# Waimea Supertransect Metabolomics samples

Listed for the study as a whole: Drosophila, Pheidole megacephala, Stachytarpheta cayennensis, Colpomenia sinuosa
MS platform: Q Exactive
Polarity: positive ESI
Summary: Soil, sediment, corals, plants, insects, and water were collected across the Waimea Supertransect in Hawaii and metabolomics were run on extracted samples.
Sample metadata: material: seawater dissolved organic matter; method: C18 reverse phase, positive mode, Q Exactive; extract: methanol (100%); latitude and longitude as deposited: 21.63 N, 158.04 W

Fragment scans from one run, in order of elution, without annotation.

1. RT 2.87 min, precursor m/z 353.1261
<peaks>
88.0223 -- 0.153
95.0498 -- 0.140
134.0272 -- 0.153
136.0764 -- 0.170
148.0426 -- 0.169
159.0806 -- 0.193
164.0710 -- 0.215
165.0548 -- 0.133
175.0759 -- 0.158
189.0545 -- 0.168
198.0774 -- 0.167
203.0706 -- 0.142
205.0498 -- 0.149
211.0765 -- 0.138
215.0707 -- 0.160
219.0655 -- 0.138
229.0866 -- 0.153
229.1232 -- 0.153
234.0628 -- 0.141
243.1022 -- 0.154
247.0609 -- 0.184
261.0775 -- 0.153
271.0978 -- 0.171
275.0557 -- 0.156
275.1010 -- 0.193
289.1097 -- 0.138
293.1102 -- 0.132
303.1348 -- 0.177
307.1193 -- 0.137
317.1068 -- 0.214
321.1065 -- 0.173
321.1471 -- 0.217
335.0778 -- 0.139
335.1188 -- 0.485
335.1594 -- 0.207
353.1268 -- 1.000
</peaks>

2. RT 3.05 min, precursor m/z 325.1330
<peaks>
88.0764 -- 0.437
89.0603 -- 0.278
127.0754 -- 0.256
135.0809 -- 0.208
159.0804 -- 0.259
163.0397 -- 0.195
173.0965 -- 0.309
175.0761 -- 0.267
177.0908 -- 0.242
187.0757 -- 0.247
187.1122 -- 0.185
191.0838 -- 0.361
191.1072 -- 0.215
201.0917 -- 0.393
203.0710 -- 0.206
205.0508 -- 0.192
205.0865 -- 0.194
215.1068 -- 0.236
217.0868 -- 0.183
219.0654 -- 0.289
219.1023 -- 0.283
233.0820 -- 0.185
233.1163 -- 0.245
243.1015 -- 0.271
247.0587 -- 0.265
247.0948 -- 0.251
261.0759 -- 0.215
261.1133 -- 0.448
263.0919 -- 0.185
265.1108 -- 0.183
279.1241 -- 0.272
289.1083 -- 0.327
307.0821 -- 0.217
307.1218 -- 0.542
308.1153 -- 0.196
325.1292 -- 1.000
</peaks>

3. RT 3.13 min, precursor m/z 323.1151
<peaks>
93.0706 -- 0.222
95.0610 -- 0.268
99.0447 -- 0.171
147.0809 -- 0.148
157.1018 -- 0.174
159.0809 -- 0.186
161.0964 -- 0.208
163.0757 -- 0.166
171.0809 -- 0.175
173.0968 -- 0.161
175.0757 -- 0.258
189.0553 -- 0.152
189.0911 -- 0.266
193.0869 -- 0.147
199.0762 -- 0.187
199.1120 -- 0.219
203.0687 -- 0.231
203.1075 -- 0.217
213.0916 -- 0.151
213.1278 -- 0.152
217.0865 -- 0.314
217.1232 -- 0.198
231.0662 -- 0.154
231.1029 -- 0.214
235.0979 -- 0.181
245.0789 -- 0.289
259.0981 -- 0.273
259.1337 -- 0.209
263.0947 -- 0.287
277.1122 -- 0.331
287.0941 -- 0.157
287.1310 -- 0.201
291.1343 -- 0.287
305.1066 -- 0.486
305.1426 -- 0.391
323.1160 -- 1.000
</peaks>

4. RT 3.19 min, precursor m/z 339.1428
<peaks>
120.0813 -- 0.324
137.0602 -- 0.272
159.0813 -- 0.223
161.0965 -- 0.286
163.0760 -- 0.219
165.0551 -- 0.225
173.0962 -- 0.369
175.0764 -- 0.281
177.0916 -- 0.239
185.0970 -- 0.227
187.0760 -- 0.274
187.1119 -- 0.334
189.0913 -- 0.249
201.0551 -- 0.227
201.0907 -- 0.383
215.0711 -- 0.240
215.1060 -- 0.403
219.0662 -- 0.212
219.1015 -- 0.321
229.0870 -- 0.228
229.1209 -- 0.248
233.0800 -- 0.248
233.1168 -- 0.281
243.1020 -- 0.340
257.1171 -- 0.277
261.0770 -- 0.299
261.1110 -- 0.297
275.0935 -- 0.224
275.1289 -- 0.471
293.1393 -- 0.259
303.0877 -- 0.228
303.1244 -- 0.408
307.1278 -- 0.233
321.0982 -- 0.458
321.1361 -- 0.625
339.1433 -- 1.000
</peaks>

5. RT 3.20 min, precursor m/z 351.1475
<peaks>
109.0655 -- 0.114
127.0758 -- 0.113
137.0605 -- 0.116
147.0809 -- 0.131
159.0809 -- 0.138
161.0601 -- 0.123
161.0964 -- 0.136
164.0707 -- 0.249
171.0811 -- 0.117
173.0966 -- 0.118
189.0916 -- 0.199
199.1124 -- 0.117
203.0712 -- 0.123
213.0915 -- 0.143
217.0864 -- 0.124
227.1074 -- 0.196
241.1228 -- 0.161
245.0819 -- 0.149
245.1160 -- 0.211
255.1035 -- 0.117
259.0995 -- 0.154
259.1342 -- 0.120
273.0799 -- 0.137
273.1144 -- 0.203
287.1294 -- 0.204
291.0872 -- 0.130
291.1292 -- 0.121
301.1171 -- 0.149
305.1042 -- 0.114
305.1401 -- 0.161
315.1252 -- 0.219
319.0886 -- 0.157
319.1285 -- 0.215
333.0963 -- 0.192
333.1375 -- 0.309
351.1465 -- 1.000
</peaks>

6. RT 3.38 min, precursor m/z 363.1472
<peaks>
93.0706 -- 0.093
109.0655 -- 0.090
121.0654 -- 0.089
125.0602 -- 0.092
135.0810 -- 0.105
145.1017 -- 0.112
147.0809 -- 0.096
173.0971 -- 0.095
175.0764 -- 0.100
197.0971 -- 0.102
201.0915 -- 0.102
213.0924 -- 0.086
215.1076 -- 0.086
225.0918 -- 0.094
225.1281 -- 0.131
229.1228 -- 0.116
239.1074 -- 0.118
253.1225 -- 0.131
257.0829 -- 0.120
257.1189 -- 0.133
271.1030 -- 0.085
271.1343 -- 0.131
275.0905 -- 0.084
281.1187 -- 0.102
285.0791 -- 0.102
285.1145 -- 0.167
299.0947 -- 0.120
299.1292 -- 0.179
303.0887 -- 0.109
303.1263 -- 0.083
317.1411 -- 0.159
327.1243 -- 0.152
331.1283 -- 0.149
345.0944 -- 0.151
345.1374 -- 0.260
363.1485 -- 1.000
</peaks>

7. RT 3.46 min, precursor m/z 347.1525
<peaks>
95.0499 -- 0.186
97.0654 -- 0.186
99.0448 -- 0.211
105.0707 -- 0.176
119.0863 -- 0.223
137.0605 -- 0.172
147.0812 -- 0.272
155.0345 -- 0.202
159.0809 -- 0.180
161.0962 -- 0.175
163.0759 -- 0.171
165.0911 -- 0.178
213.0920 -- 0.207
223.1126 -- 0.187
241.0863 -- 0.217
241.1231 -- 0.222
255.1121 -- 0.274
255.1399 -- 0.210
269.0846 -- 0.238
269.1192 -- 0.193
283.0990 -- 0.222
283.1341 -- 0.311
287.0984 -- 0.226
287.1322 -- 0.194
301.1081 -- 0.190
301.1456 -- 0.375
311.0981 -- 0.197
311.1297 -- 0.198
312.1135 -- 0.261
315.0957 -- 0.244
315.1332 -- 0.335
329.0658 -- 0.200
329.1083 -- 0.514
329.1458 -- 0.480
330.1453 -- 0.339
347.1516 -- 1.000
</peaks>

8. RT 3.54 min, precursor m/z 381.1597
<peaks>
119.0860 -- 0.265
137.0599 -- 0.195
149.0965 -- 0.232
151.0760 -- 0.226
157.1019 -- 0.229
163.0758 -- 0.191
173.0965 -- 0.287
177.0915 -- 0.211
185.0968 -- 0.200
189.0921 -- 0.235
201.0916 -- 0.203
203.1074 -- 0.198
211.1125 -- 0.242
215.1076 -- 0.215
217.0872 -- 0.189
225.0918 -- 0.203
229.1229 -- 0.281
239.1066 -- 0.211
241.1233 -- 0.197
243.1014 -- 0.251
243.1381 -- 0.230
257.1178 -- 0.364
271.1336 -- 0.247
275.1285 -- 0.299
285.1135 -- 0.300
285.1496 -- 0.199
289.1084 -- 0.219
299.1287 -- 0.298
303.1244 -- 0.362
317.1394 -- 0.362
335.1503 -- 0.229
345.1357 -- 0.250
345.1706 -- 0.224
349.0938 -- 0.203
363.1457 -- 0.625
381.1556 -- 1.000
</peaks>

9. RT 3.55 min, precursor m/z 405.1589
<peaks>
83.0495 -- 0.160
93.0701 -- 0.206
95.0493 -- 0.224
95.0858 -- 0.159
107.0857 -- 0.177
109.0648 -- 0.169
121.0650 -- 0.161
123.0802 -- 0.209
133.1008 -- 0.238
135.0804 -- 0.215
137.0595 -- 0.177
147.0803 -- 0.200
149.0589 -- 0.167
151.0747 -- 0.194
161.0955 -- 0.231
173.0953 -- 0.213
201.0907 -- 0.160
211.1118 -- 0.157
213.0900 -- 0.169
225.0900 -- 0.174
225.1278 -- 0.160
227.1061 -- 0.196
239.1056 -- 0.200
281.1159 -- 0.212
299.0941 -- 0.188
299.1268 -- 0.222
313.1418 -- 0.192
327.0897 -- 0.203
341.1369 -- 0.243
345.1020 -- 0.211
359.1469 -- 0.194
369.1668 -- 0.254
373.0971 -- 0.251
387.1469 -- 0.370
387.1813 -- 0.172
405.1574 -- 1.000
</peaks>

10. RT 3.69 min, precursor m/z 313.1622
<peaks>
93.0705 -- 0.102
107.0861 -- 0.099
109.0653 -- 0.130
119.0860 -- 0.149
121.1016 -- 0.107
123.0811 -- 0.100
125.0601 -- 0.104
133.1018 -- 0.113
137.0602 -- 0.098
147.0806 -- 0.138
161.0602 -- 0.098
161.0963 -- 0.153
165.0910 -- 0.112
175.0756 -- 0.250
175.1120 -- 0.102
189.0910 -- 0.163
191.1073 -- 0.112
193.0863 -- 0.179
203.0707 -- 0.117
203.1069 -- 0.136
207.1019 -- 0.147
217.0867 -- 0.140
217.1219 -- 0.141
221.0809 -- 0.153
221.1160 -- 0.129
235.0967 -- 0.271
235.1332 -- 0.146
249.1124 -- 0.157
253.1072 -- 0.136
263.0915 -- 0.127
263.1285 -- 0.098
267.1218 -- 0.095
277.1106 -- 0.100
281.1026 -- 0.120
295.1187 -- 0.113
313.1627 -- 1.000
</peaks>

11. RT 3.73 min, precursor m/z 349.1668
<peaks>
121.0656 -- 0.170
137.0602 -- 0.149
147.0808 -- 0.156
157.1008 -- 0.176
159.0810 -- 0.152
161.0964 -- 0.158
171.1174 -- 0.169
173.0964 -- 0.220
187.1126 -- 0.161
189.0912 -- 0.156
197.0966 -- 0.163
201.0914 -- 0.234
211.1113 -- 0.172
215.1064 -- 0.255
225.1284 -- 0.196
229.0867 -- 0.173
229.1224 -- 0.244
243.1006 -- 0.282
243.1382 -- 0.241
253.1235 -- 0.183
257.1165 -- 0.196
257.1526 -- 0.167
261.1138 -- 0.149
267.1384 -- 0.170
271.0997 -- 0.269
271.1341 -- 0.297
285.1494 -- 0.313
289.1092 -- 0.265
289.1452 -- 0.198
303.1239 -- 0.229
303.1599 -- 0.278
313.1446 -- 0.245
317.1068 -- 0.211
331.1201 -- 0.349
331.1554 -- 0.480
349.1648 -- 1.000
</peaks>

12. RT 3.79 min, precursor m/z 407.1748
<peaks>
89.0606 -- 0.347
99.0448 -- 0.731
107.0862 -- 0.265
133.1016 -- 0.236
135.0444 -- 0.209
135.0811 -- 0.270
145.1017 -- 0.239
161.0969 -- 0.260
163.0759 -- 0.243
165.0918 -- 0.243
167.0707 -- 0.209
173.0966 -- 0.246
179.0712 -- 0.222
189.0922 -- 0.215
199.1120 -- 0.226
227.1076 -- 0.265
241.1229 -- 0.375
245.1183 -- 0.242
255.1027 -- 0.307
255.1383 -- 0.331
283.1340 -- 0.299
287.1288 -- 0.238
297.1496 -- 0.247
301.1443 -- 0.249
311.1284 -- 0.306
325.1803 -- 0.287
329.1396 -- 0.359
343.1545 -- 0.352
353.1758 -- 0.210
357.1358 -- 0.265
361.1661 -- 0.263
371.1481 -- 0.264
371.1876 -- 0.431
389.1592 -- 0.539
389.1976 -- 0.249
407.1754 -- 1.000
</peaks>

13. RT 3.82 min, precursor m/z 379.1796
<peaks>
105.0704 -- 0.329
109.0655 -- 0.288
119.0858 -- 0.340
131.0859 -- 0.302
135.0804 -- 0.300
147.0809 -- 0.281
157.1013 -- 0.318
159.0803 -- 0.268
161.0963 -- 0.338
163.0755 -- 0.299
189.0915 -- 0.323
199.1125 -- 0.280
213.0918 -- 0.345
213.1281 -- 0.345
227.1071 -- 0.352
229.1214 -- 0.289
231.1020 -- 0.292
241.0858 -- 0.315
241.1229 -- 0.450
255.1389 -- 0.396
259.0970 -- 0.344
259.1319 -- 0.305
273.1134 -- 0.370
283.1342 -- 0.352
287.0939 -- 0.312
287.1300 -- 0.345
297.1493 -- 0.438
301.1084 -- 0.331
301.1446 -- 0.471
315.1597 -- 0.577
333.1697 -- 0.294
343.1554 -- 0.574
347.1163 -- 0.297
361.1284 -- 0.326
361.1653 -- 0.675
379.1769 -- 1.000
</peaks>

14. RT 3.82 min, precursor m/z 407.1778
<peaks>
95.0498 -- 0.575
99.0451 -- 0.507
105.0709 -- 0.470
121.0656 -- 0.456
123.0809 -- 0.727
135.0809 -- 0.616
147.0816 -- 0.556
151.0765 -- 0.476
157.1021 -- 0.449
163.0764 -- 0.453
165.0917 -- 0.460
173.0975 -- 0.469
189.0921 -- 0.614
201.0923 -- 0.520
203.1085 -- 0.495
213.0925 -- 0.444
227.1066 -- 0.699
229.1237 -- 0.518
241.1238 -- 0.510
245.1191 -- 0.469
283.1348 -- 0.569
297.1129 -- 0.463
297.1497 -- 0.472
301.1456 -- 0.628
311.1297 -- 0.604
315.1615 -- 0.459
329.1035 -- 0.434
329.1400 -- 0.755
343.1554 -- 0.520
343.1931 -- 0.625
357.1362 -- 0.481
361.1669 -- 0.589
371.1470 -- 0.641
371.1883 -- 0.745
389.1565 -- 1.000
389.1985 -- 0.666
</peaks>

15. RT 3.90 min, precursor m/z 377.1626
<peaks>
95.0861 -- 0.166
109.0652 -- 0.151
131.0860 -- 0.129
135.0807 -- 0.197
137.0599 -- 0.139
149.0966 -- 0.158
151.0753 -- 0.144
157.1013 -- 0.129
161.0964 -- 0.129
163.0758 -- 0.179
173.0959 -- 0.173
187.1115 -- 0.159
201.0913 -- 0.139
215.1068 -- 0.145
225.1284 -- 0.160
229.1226 -- 0.183
239.1068 -- 0.188
243.1388 -- 0.150
253.1240 -- 0.189
257.1172 -- 0.164
271.1335 -- 0.256
285.1141 -- 0.157
285.1446 -- 0.158
299.1286 -- 0.276
299.1648 -- 0.135
313.1441 -- 0.238
313.1808 -- 0.129
317.1395 -- 0.224
327.1245 -- 0.154
331.1545 -- 0.220
341.1384 -- 0.181
341.1764 -- 0.215
345.1381 -- 0.154
359.1487 -- 0.450
359.1868 -- 0.262
377.1579 -- 1.000
</peaks>

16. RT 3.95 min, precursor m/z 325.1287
<peaks>
119.0858 -- 0.474
135.0806 -- 0.522
145.1014 -- 0.555
149.0964 -- 0.562
159.0806 -- 0.651
161.0964 -- 0.493
163.0757 -- 0.487
173.0965 -- 0.754
175.1123 -- 0.462
177.0916 -- 0.679
187.0754 -- 0.696
187.1120 -- 0.755
191.0702 -- 0.493
191.1074 -- 0.602
201.0914 -- 0.629
201.1280 -- 0.579
205.0859 -- 0.736
205.1221 -- 0.520
215.1070 -- 0.697
219.1020 -- 0.732
219.1376 -- 0.466
229.1229 -- 0.614
233.0815 -- 0.795
233.1175 -- 0.703
247.0971 -- 0.975
247.1336 -- 1.000
261.1492 -- 0.576
265.1057 -- 0.556
265.1427 -- 0.460
275.0922 -- 0.560
275.1286 -- 0.622
279.1237 -- 0.514
289.1443 -- 0.485
293.1026 -- 0.601
307.1550 -- 0.901
325.1272 -- 0.906
</peaks>

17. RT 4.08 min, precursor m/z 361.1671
<peaks>
93.0705 -- 0.135
105.0704 -- 0.140
107.0862 -- 0.191
109.0653 -- 0.145
119.0860 -- 0.152
123.0808 -- 0.148
135.0809 -- 0.134
157.1018 -- 0.136
159.1175 -- 0.130
161.0965 -- 0.139
173.0971 -- 0.130
177.0915 -- 0.131
187.1121 -- 0.152
189.0913 -- 0.125
199.1119 -- 0.152
213.1286 -- 0.163
227.1075 -- 0.184
241.0842 -- 0.161
241.1228 -- 0.141
255.1028 -- 0.149
255.1376 -- 0.247
269.1184 -- 0.164
283.0981 -- 0.127
283.1341 -- 0.263
297.1498 -- 0.246
301.1090 -- 0.222
301.1429 -- 0.237
315.1608 -- 0.206
325.1439 -- 0.199
325.1816 -- 0.135
329.1057 -- 0.126
329.1432 -- 0.190
343.1183 -- 0.143
343.1547 -- 0.368
343.1924 -- 0.218
361.1647 -- 1.000
</peaks>

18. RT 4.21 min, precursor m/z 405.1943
<peaks>
93.0705 -- 0.205
105.0706 -- 0.259
107.0862 -- 0.221
109.0651 -- 0.225
119.0858 -- 0.240
121.0650 -- 0.214
121.1014 -- 0.223
133.1017 -- 0.196
135.0806 -- 0.247
137.0601 -- 0.200
147.0807 -- 0.202
149.0966 -- 0.202
157.1013 -- 0.224
173.0958 -- 0.238
187.1123 -- 0.189
203.1067 -- 0.225
213.1280 -- 0.191
227.1077 -- 0.187
241.1224 -- 0.214
243.1021 -- 0.189
253.1230 -- 0.196
295.1329 -- 0.233
309.1485 -- 0.207
313.1089 -- 0.200
313.1442 -- 0.261
327.1234 -- 0.278
327.1601 -- 0.349
341.1754 -- 0.282
345.1710 -- 0.190
355.1556 -- 0.244
359.1866 -- 0.204
373.1275 -- 0.208
373.1696 -- 0.235
387.1804 -- 0.356
387.2199 -- 0.188
405.1908 -- 1.000
</peaks>

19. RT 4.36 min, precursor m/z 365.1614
<peaks>
107.0860 -- 0.295
109.0653 -- 0.310
119.0863 -- 0.353
133.1012 -- 0.341
135.0804 -- 0.325
143.0853 -- 0.294
157.1012 -- 0.371
161.0962 -- 0.320
173.0961 -- 0.315
185.0958 -- 0.375
189.0911 -- 0.310
199.1124 -- 0.425
201.0904 -- 0.325
213.1273 -- 0.315
217.1226 -- 0.380
227.1076 -- 0.513
231.1019 -- 0.397
241.1219 -- 0.436
245.1178 -- 0.435
255.1378 -- 0.321
259.1336 -- 0.473
269.1199 -- 0.370
269.1497 -- 0.349
273.1133 -- 0.418
287.1286 -- 0.596
287.1652 -- 0.481
301.1449 -- 0.302
301.1808 -- 0.293
305.1393 -- 0.568
315.1238 -- 0.427
315.1596 -- 0.350
329.1756 -- 0.343
333.1341 -- 0.521
347.1489 -- 0.402
347.1860 -- 0.521
365.1584 -- 1.000
</peaks>

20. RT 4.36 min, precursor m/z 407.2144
<peaks>
93.0706 -- 0.486
107.0861 -- 0.546
123.0810 -- 0.501
135.0808 -- 0.666
145.1015 -- 0.494
149.0966 -- 0.494
157.1017 -- 0.476
159.0811 -- 0.530
173.0967 -- 0.474
175.1124 -- 0.489
187.1122 -- 0.514
189.0914 -- 0.550
199.1122 -- 0.682
211.1124 -- 0.553
227.1074 -- 0.616
227.1437 -- 0.499
241.1227 -- 0.617
251.1435 -- 0.472
255.1384 -- 0.690
269.1178 -- 0.520
269.1542 -- 0.484
283.1330 -- 0.646
287.1289 -- 0.468
297.1495 -- 0.838
301.1437 -- 0.514
311.1653 -- 0.628
315.1226 -- 0.492
315.1604 -- 0.688
329.1385 -- 0.707
329.1760 -- 0.782
357.1707 -- 1.000
371.1862 -- 0.569
375.1404 -- 0.545
375.1855 -- 0.872
389.1569 -- 0.468
389.1981 -- 0.887
</peaks>

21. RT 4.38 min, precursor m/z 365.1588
<peaks>
107.0860 -- 0.278
119.0858 -- 0.309
135.0805 -- 0.352
157.1020 -- 0.311
161.0963 -- 0.287
171.1176 -- 0.365
173.0961 -- 0.373
185.0959 -- 0.362
187.1124 -- 0.281
199.1126 -- 0.421
203.1070 -- 0.339
213.0924 -- 0.296
213.1282 -- 0.353
217.1231 -- 0.348
227.1080 -- 0.380
231.1019 -- 0.372
241.1232 -- 0.422
245.1182 -- 0.513
255.1016 -- 0.348
259.0975 -- 0.289
259.1333 -- 0.358
269.1533 -- 0.319
273.1131 -- 0.448
273.1450 -- 0.349
287.1289 -- 0.533
287.1645 -- 0.436
301.1805 -- 0.382
305.1391 -- 0.505
315.1233 -- 0.378
315.1601 -- 0.299
329.1752 -- 0.371
333.1342 -- 0.515
333.1706 -- 0.299
347.1491 -- 0.527
347.1863 -- 0.382
365.1584 -- 1.000
</peaks>

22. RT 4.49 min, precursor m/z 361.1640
<peaks>
93.0704 -- 0.157
105.0706 -- 0.142
107.0857 -- 0.148
109.0657 -- 0.156
119.0860 -- 0.214
121.0653 -- 0.132
133.1014 -- 0.242
145.1012 -- 0.159
147.0810 -- 0.133
147.1170 -- 0.144
149.0962 -- 0.136
157.1012 -- 0.145
159.1167 -- 0.151
173.0959 -- 0.159
195.1176 -- 0.134
199.1109 -- 0.175
213.0918 -- 0.135
213.1276 -- 0.194
223.1130 -- 0.170
227.1070 -- 0.182
227.1424 -- 0.148
237.1286 -- 0.137
241.1241 -- 0.227
255.1385 -- 0.249
269.1189 -- 0.202
269.1529 -- 0.212
283.1335 -- 0.283
283.1696 -- 0.154
287.1283 -- 0.139
301.1448 -- 0.178
311.1284 -- 0.147
315.1593 -- 0.237
329.1396 -- 0.245
343.1541 -- 0.304
343.1913 -- 0.264
361.1632 -- 1.000
</peaks>

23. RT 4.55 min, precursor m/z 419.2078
<peaks>
81.0706 -- 0.601
93.0705 -- 0.667
95.0861 -- 0.556
99.0445 -- 0.921
107.0862 -- 0.742
109.0653 -- 0.671
109.1019 -- 0.566
119.0859 -- 0.750
121.0652 -- 0.609
121.1016 -- 0.849
123.0810 -- 0.717
125.0601 -- 0.601
131.0862 -- 0.559
133.1015 -- 0.616
135.0806 -- 0.891
145.1017 -- 0.851
149.0963 -- 0.777
157.1018 -- 0.733
159.0813 -- 0.626
159.1170 -- 0.561
161.0964 -- 0.697
163.1122 -- 0.563
171.1172 -- 0.730
173.0966 -- 0.613
175.1125 -- 0.626
177.0914 -- 0.615
183.1178 -- 0.687
187.1126 -- 0.642
189.0915 -- 0.619
281.1544 -- 0.697
323.1649 -- 0.653
327.1597 -- 0.616
341.1751 -- 0.730
359.1872 -- 0.560
387.1837 -- 0.785
401.1966 -- 1.000
</peaks>

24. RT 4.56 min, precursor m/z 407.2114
<peaks>
95.0500 -- 0.200
95.0865 -- 0.189
107.0861 -- 0.224
109.0650 -- 0.262
119.0859 -- 0.243
133.1013 -- 0.256
135.0804 -- 0.292
145.1021 -- 0.196
149.0970 -- 0.177
157.1009 -- 0.203
159.1174 -- 0.236
161.0959 -- 0.214
173.0974 -- 0.190
175.1130 -- 0.177
177.0916 -- 0.206
185.1331 -- 0.220
187.1130 -- 0.193
199.1128 -- 0.174
215.1079 -- 0.182
227.1073 -- 0.203
227.1444 -- 0.176
255.1387 -- 0.197
269.1186 -- 0.237
269.1536 -- 0.203
273.1501 -- 0.198
283.1349 -- 0.212
297.1127 -- 0.185
297.1493 -- 0.213
301.1453 -- 0.175
329.1395 -- 0.206
329.1769 -- 0.284
357.1711 -- 0.224
371.1866 -- 0.189
375.1842 -- 0.225
389.1980 -- 0.269
407.2114 -- 1.000
</peaks>

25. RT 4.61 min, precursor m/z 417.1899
<peaks>
93.0708 -- 0.192
95.0865 -- 0.166
97.0657 -- 0.181
105.0710 -- 0.175
107.0866 -- 0.216
109.0657 -- 0.214
119.0864 -- 0.216
121.1020 -- 0.214
123.0816 -- 0.213
133.1021 -- 0.181
135.0808 -- 0.257
145.1018 -- 0.221
147.0813 -- 0.200
147.1175 -- 0.154
159.1177 -- 0.178
161.0972 -- 0.206
163.0763 -- 0.174
175.1127 -- 0.230
189.0923 -- 0.204
191.1082 -- 0.188
201.0918 -- 0.154
201.1287 -- 0.156
203.1080 -- 0.154
297.1506 -- 0.182
321.1492 -- 0.167
325.1444 -- 0.174
339.1609 -- 0.242
339.1985 -- 0.166
357.1714 -- 0.240
367.1555 -- 0.162
371.1866 -- 0.186
371.2250 -- 0.173
385.1648 -- 0.235
399.1798 -- 0.225
399.2223 -- 0.281
417.1886 -- 1.000
</peaks>

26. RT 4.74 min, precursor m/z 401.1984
<peaks>
81.0706 -- 0.155
93.0706 -- 0.131
95.0863 -- 0.186
105.0706 -- 0.141
107.0861 -- 0.211
109.0654 -- 0.128
119.0860 -- 0.226
121.1018 -- 0.226
123.0808 -- 0.160
133.1018 -- 0.186
135.0810 -- 0.209
149.0968 -- 0.130
157.1020 -- 0.131
159.0809 -- 0.141
159.1172 -- 0.163
161.0965 -- 0.197
163.0757 -- 0.132
173.0967 -- 0.128
175.1125 -- 0.136
187.0759 -- 0.136
189.1278 -- 0.130
213.1275 -- 0.144
225.1277 -- 0.127
241.1228 -- 0.140
281.1535 -- 0.159
295.1703 -- 0.134
309.1490 -- 0.146
323.1631 -- 0.160
337.1798 -- 0.130
341.1382 -- 0.130
341.1750 -- 0.215
369.1322 -- 0.135
369.1698 -- 0.146
383.1851 -- 0.195
383.2242 -- 0.177
401.1967 -- 1.000
</peaks>

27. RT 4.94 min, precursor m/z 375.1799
<peaks>
93.0705 -- 0.156
95.0860 -- 0.239
107.0861 -- 0.223
119.0859 -- 0.267
121.0655 -- 0.141
121.1016 -- 0.181
123.0808 -- 0.211
131.0860 -- 0.149
133.1016 -- 0.141
135.0804 -- 0.191
145.1016 -- 0.159
157.1015 -- 0.177
159.1175 -- 0.146
161.0963 -- 0.180
187.1125 -- 0.160
198.1566 -- 0.229
213.1278 -- 0.179
217.1231 -- 0.158
227.1073 -- 0.151
241.1224 -- 0.217
253.1591 -- 0.137
255.1382 -- 0.247
263.1647 -- 0.210
269.1540 -- 0.142
283.1335 -- 0.207
297.1495 -- 0.306
299.0815 -- 0.286
311.2009 -- 0.138
315.1587 -- 0.253
325.1428 -- 0.178
325.1796 -- 0.140
343.1541 -- 0.342
343.1926 -- 0.267
357.1688 -- 0.217
357.2067 -- 0.288
375.1790 -- 1.000
</peaks>

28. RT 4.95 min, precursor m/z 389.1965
<peaks>
95.0499 -- 0.172
95.0863 -- 0.182
105.0705 -- 0.177
107.0859 -- 0.194
119.0860 -- 0.226
121.0656 -- 0.141
121.1015 -- 0.156
133.1015 -- 0.206
135.0811 -- 0.155
137.0966 -- 0.144
145.1018 -- 0.216
149.0966 -- 0.151
151.0758 -- 0.154
157.1018 -- 0.148
159.1176 -- 0.148
185.0963 -- 0.150
199.1122 -- 0.172
213.1281 -- 0.140
215.1075 -- 0.145
237.1281 -- 0.160
241.1232 -- 0.143
251.1435 -- 0.170
269.1545 -- 0.192
283.1340 -- 0.176
297.1122 -- 0.163
297.1488 -- 0.192
311.1279 -- 0.158
311.1644 -- 0.231
311.2024 -- 0.223
329.1757 -- 0.271
339.1602 -- 0.166
357.1338 -- 0.146
357.1702 -- 0.299
371.1842 -- 0.254
371.2227 -- 0.202
389.1949 -- 1.000
</peaks>

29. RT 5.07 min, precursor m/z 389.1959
<peaks>
95.0860 -- 0.232
105.0704 -- 0.187
107.0857 -- 0.207
109.0654 -- 0.159
119.0860 -- 0.226
121.0650 -- 0.143
121.1015 -- 0.218
123.0807 -- 0.196
131.0499 -- 0.183
133.1008 -- 0.207
135.0809 -- 0.182
145.1017 -- 0.184
147.1171 -- 0.166
157.1020 -- 0.186
159.1174 -- 0.188
163.0757 -- 0.154
171.1173 -- 0.212
173.0968 -- 0.182
173.1332 -- 0.144
175.1124 -- 0.171
191.0709 -- 0.190
213.1278 -- 0.144
237.1277 -- 0.167
251.1436 -- 0.142
255.1381 -- 0.141
269.1542 -- 0.161
279.1374 -- 0.144
297.1487 -- 0.151
311.1653 -- 0.164
311.2010 -- 0.155
329.1745 -- 0.198
357.1701 -- 0.272
357.2072 -- 0.167
371.1830 -- 0.227
371.2255 -- 0.286
389.1946 -- 1.000
</peaks>

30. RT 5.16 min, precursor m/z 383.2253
<peaks>
81.0707 -- 0.088
93.0704 -- 0.102
95.0859 -- 0.172
105.0704 -- 0.119
107.0862 -- 0.121
109.0656 -- 0.082
111.0809 -- 0.073
119.0859 -- 0.103
121.1014 -- 0.096
123.0812 -- 0.084
131.0861 -- 0.109
133.1017 -- 0.096
137.0963 -- 0.095
145.1017 -- 0.092
147.1175 -- 0.083
149.0965 -- 0.110
157.1009 -- 0.087
159.0808 -- 0.080
159.1180 -- 0.107
161.0966 -- 0.111
171.1173 -- 0.076
173.0967 -- 0.085
175.1115 -- 0.077
185.0966 -- 0.072
189.0915 -- 0.077
189.1275 -- 0.073
195.1173 -- 0.081
201.0914 -- 0.080
203.1074 -- 0.094
213.1275 -- 0.090
217.1230 -- 0.109
251.1442 -- 0.077
255.1396 -- 0.072
273.1494 -- 0.082
365.1755 -- 0.075
383.2226 -- 1.000
</peaks>

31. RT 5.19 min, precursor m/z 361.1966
<peaks>
81.0707 -- 0.190
83.0499 -- 0.189
93.0706 -- 0.207
95.0862 -- 0.193
97.0656 -- 0.188
107.0863 -- 0.197
111.0446 -- 0.412
115.0759 -- 0.209
119.0859 -- 0.299
121.1017 -- 0.245
129.0550 -- 0.216
131.0860 -- 0.211
133.1014 -- 0.221
143.0705 -- 0.422
157.1014 -- 0.253
161.0815 -- 0.279
183.1176 -- 0.191
187.1125 -- 0.212
213.1284 -- 0.237
215.1286 -- 0.366
227.1065 -- 0.295
241.1225 -- 0.286
241.1603 -- 0.191
245.1181 -- 0.186
255.1391 -- 0.208
269.1544 -- 0.333
283.1702 -- 0.261
287.1650 -- 0.191
301.1445 -- 0.276
301.1808 -- 0.289
311.1648 -- 0.255
329.1385 -- 0.279
329.1752 -- 0.359
343.1548 -- 0.215
343.1911 -- 0.384
361.2008 -- 1.000
</peaks>
